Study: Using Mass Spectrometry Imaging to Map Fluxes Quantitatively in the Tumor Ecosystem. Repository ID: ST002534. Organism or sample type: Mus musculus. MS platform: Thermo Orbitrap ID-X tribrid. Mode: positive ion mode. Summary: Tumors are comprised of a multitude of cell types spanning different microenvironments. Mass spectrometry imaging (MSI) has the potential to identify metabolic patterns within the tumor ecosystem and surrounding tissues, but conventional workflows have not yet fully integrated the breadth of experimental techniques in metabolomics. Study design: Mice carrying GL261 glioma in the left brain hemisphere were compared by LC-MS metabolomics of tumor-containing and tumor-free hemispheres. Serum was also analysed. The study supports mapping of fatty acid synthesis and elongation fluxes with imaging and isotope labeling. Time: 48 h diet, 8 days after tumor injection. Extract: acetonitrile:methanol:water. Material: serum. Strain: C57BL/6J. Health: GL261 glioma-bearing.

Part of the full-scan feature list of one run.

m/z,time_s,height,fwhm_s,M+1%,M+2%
122.076,197,1.2e4,13,-,-
182.104,197,1.1e4,13,-,-
121.072,197,9.9e3,13,-,-
106.048,197,8.7e3,15,-,-
577.414,197,6.0e3,11,-,-
221.149,199,6.8e4,27,-,-
137.042,199,6.7e4,13,-,-
137.051,199,4.2e4,19,-,-
231.099,199,2.8e4,15,-,-
240.109,199,2.6e4,17,-,-
114.057,199,2.5e4,13,-,-
362.121,199,2.2e4,13,-,-
221.092,199,2.2e4,21,-,-
137.037,199,1.8e4,11,-,-
138.046,199,1.4e4,17,-,-
113.054,201,5.1e4,15,-,-
203.139,201,4.1e4,15,-,-
232.102,201,2.8e4,15,-,-
233.106,201,2.6e4,15,-,-
137.054,201,1.9e4,13,-,-
208.072,201,1.8e4,13,-,-
230.096,201,1.7e4,13,-,-
234.109,201,1.5e4,13,-,-
137.059,201,1.2e4,15,-,-
190.061,201,1.2e4,8,-,-
137.050,203,8.0e4,21,-,-
239.994,203,5.2e4,21,-,-
137.041,203,4.4e4,13,-,-
241.992,203,2.6e4,13,-,-
152.057,203,2.0e4,25,-,-
192.087,205,5.4e4,17,-,-
324.846,205,4.0e4,19,-,-
146.081,205,3.0e4,21,-,-
194.093,205,2.9e4,17,-,-
120.065,205,1.8e4,19,-,-
202.144,205,1.7e4,13,-,-
102.055,205,1.6e4,15,-,-
190.051,205,1.1e4,27,-,-
439.353,207,1.1e5,36,28,-
322.107,207,1.0e5,13,-,-
223.088,207,8.4e4,15,-,-
190.107,207,8.3e4,32,-,-
129.066,207,6.7e4,34,-,-
425.222,207,5.5e4,10,-,-
423.188,207,5.0e4,13,-,-
400.084,207,4.5e4,13,-,-
183.102,207,4.3e4,34,-,-
212.113,207,4.2e4,10,-,-
151.070,207,3.7e4,10,-,-
155.107,207,3.0e4,36,-,-
147.076,207,2.7e4,15,-,-
193.090,207,2.6e4,15,-,-
321.110,207,2.4e4,10,-,-
352.197,207,2.2e4,17,-,-
327.062,207,2.0e4,15,-,-
431.173,207,2.0e4,8,-,-
425.214,207,2.0e4,8,-,-
125.096,207,1.9e4,36,-,-
426.233,207,1.9e4,21,-,-
89.042,207,1.7e4,8,-,-
157.086,207,1.7e4,10,-,-
454.265,207,1.5e4,23,-,-
177.127,207,1.4e4,38,-,-
228.123,207,1.4e4,21,-,-
432.238,207,1.4e4,36,-,-
131.070,207,1.3e4,29,-,-
135.080,207,1.2e4,36,-,-
303.146,207,1.2e4,10,-,-
318.131,207,1.2e4,10,-,-
239.164,207,1.1e4,11,-,-
296.258,207,1.0e4,27,-,-
197.117,207,9.5e3,27,-,-
97.065,210,9.3e4,34,-,-
239.139,210,8.0e4,17,-,-
302.125,210,8.0e4,15,21,-
420.198,210,7.1e4,10,-,-
237.911,210,5.6e4,17,-,-
169.086,210,5.4e4,36,-,-
95.086,210,5.3e4,36,-,-
166.073,210,4.8e4,8,-,-
680.480,210,4.4e4,19,54,-
101.060,210,4.2e4,36,-,-
115.075,210,3.9e4,29,-,-
99.044,210,3.8e4,34,-,-
415.211,210,3.1e4,34,-,-
322.848,210,3.0e4,17,-,-
318.191,210,2.8e4,23,-,-
141.091,210,2.5e4,34,-,-
157.061,210,2.4e4,29,-,-
290.160,210,2.4e4,21,-,-
470.159,210,2.4e4,8,-,-
165.091,210,2.3e4,42,-,-
336.202,210,2.3e4,21,-,-
227.128,210,2.2e4,32,-,-
568.250,210,2.1e4,8,-,-
334.186,210,2.1e4,25,-,-
408.223,210,1.9e4,21,-,-
257.149,210,1.8e4,19,-,-
84.044,210,1.7e4,38,-,-
396.223,210,1.7e4,17,-,-
99.080,210,1.7e4,38,-,-
417.167,210,1.6e4,8,-,-
149.096,210,1.5e4,10,-,-
127.075,210,1.5e4,34,-,-
135.117,210,1.5e4,32,-,-
255.159,210,1.5e4,25,-,-
326.844,210,1.4e4,17,-,-
138.066,210,1.4e4,40,-,-
807.573,210,1.4e4,21,-,-
436.254,210,1.3e4,36,-,-
81.053,210,1.3e4,124,-,-
466.265,210,1.1e4,36,-,-
470.259,210,1.1e4,21,-,-
438.233,210,1.0e4,8,-,-
166.090,212,1.3e5,10,-,-
366.186,212,1.2e5,12,-,-
574.270,212,9.6e4,10,-,-
194.085,212,9.3e4,19,-,-
120.084,212,7.3e4,19,-,-
109.101,212,5.6e4,36,-,-
113.060,212,5.2e4,36,-,-
111.044,212,3.3e4,38,-,-
405.039,212,3.3e4,23,-,-
121.065,212,3.1e4,21,-,-
178.086,212,2.7e4,17,-,-
153.091,212,2.7e4,38,-,-
360.165,212,2.4e4,8,-,-
392.228,212,2.2e4,19,-,-
444.163,212,2.1e4,8,-,-
414.233,212,2.0e4,21,-,-
573.274,212,1.9e4,10,-,-
410.239,212,1.9e4,19,-,-
163.075,212,1.6e4,36,-,-
193.122,212,1.6e4,34,-,-
149.023,212,1.5e4,34,-,-
364.197,212,1.4e4,8,-,-
123.102,212,1.4e4,46,-,-
253.180,212,1.1e4,19,-,-
193.143,212,1.1e4,21,-,-
166.082,214,1.3e5,13,-,-
95.049,214,7.8e4,19,-,-
166.081,214,7.1e4,15,-,-
548.136,214,7.0e4,13,19,-
259.165,214,5.7e4,34,-,-
76.077,214,5.0e4,19,-,-
111.080,214,4.9e4,40,-,-
166.073,214,4.9e4,8,22,-
151.096,214,4.1e4,17,-,-
77.039,214,3.6e4,19,-,-
116.037,214,3.1e4,29,-,-
103.056,214,3.1e4,17,-,-
194.154,214,2.8e4,21,-,-
267.957,214,2.8e4,10,-,-
142.065,214,2.5e4,15,-,-
179.107,214,2.4e4,21,-,-
298.114,214,2.3e4,15,-,-
380.228,214,2.1e4,34,-,-
547.140,214,1.6e4,10,-,-
378.212,214,1.5e4,32,-,-
348.202,214,1.4e4,36,-,-
170.056,214,1.3e4,32,-,-
372.249,214,1.2e4,10,-,-
149.132,214,1.2e4,34,-,-
253.143,214,1.1e4,25,-,-
191.094,214,1.1e4,32,-,-
147.117,214,1.1e4,15,-,-
190.090,214,1.0e4,21,-,-
242.138,214,9.2e3,27,-,-
107.049,216,1.5e5,17,-,-
93.070,216,1.3e5,19,-,-
331.165,216,1.2e5,13,20,-
119.073,216,8.6e4,17,-,-
144.081,216,7.6e4,19,-,-
167.083,216,5.2e4,17,-,-
105.070,216,5.1e4,32,-,-
365.316,216,4.2e4,42,-,-
115.087,216,3.8e4,15,-,-
179.024,216,3.8e4,13,-,-
246.134,216,3.4e4,23,-,-
109.065,216,3.3e4,38,-,-
404.218,216,2.9e4,17,-,-
626.114,216,2.8e4,15,-,-
200.128,216,2.7e4,27,-,-
269.955,216,2.6e4,10,-,-
189.087,216,2.4e4,36,-,-
269.035,216,2.1e4,15,-,-
148.076,216,2.0e4,17,-,-
117.057,216,2.0e4,21,-,-
79.054,216,1.9e4,21,-,-
377.174,216,1.3e4,21,-,-
268.104,216,1.3e4,32,-,-
163.112,216,1.2e4,29,-,-
144.066,216,1.2e4,38,-,-
403.233,216,1.1e4,17,-,-
166.090,218,1.1e5,19,-,-
190.086,218,6.2e4,17,-,-
121.078,218,5.8e4,17,-,-
166.092,218,5.1e4,19,-,-
114.057,218,4.9e4,10,-,-
828.533,218,3.1e4,17,46,-
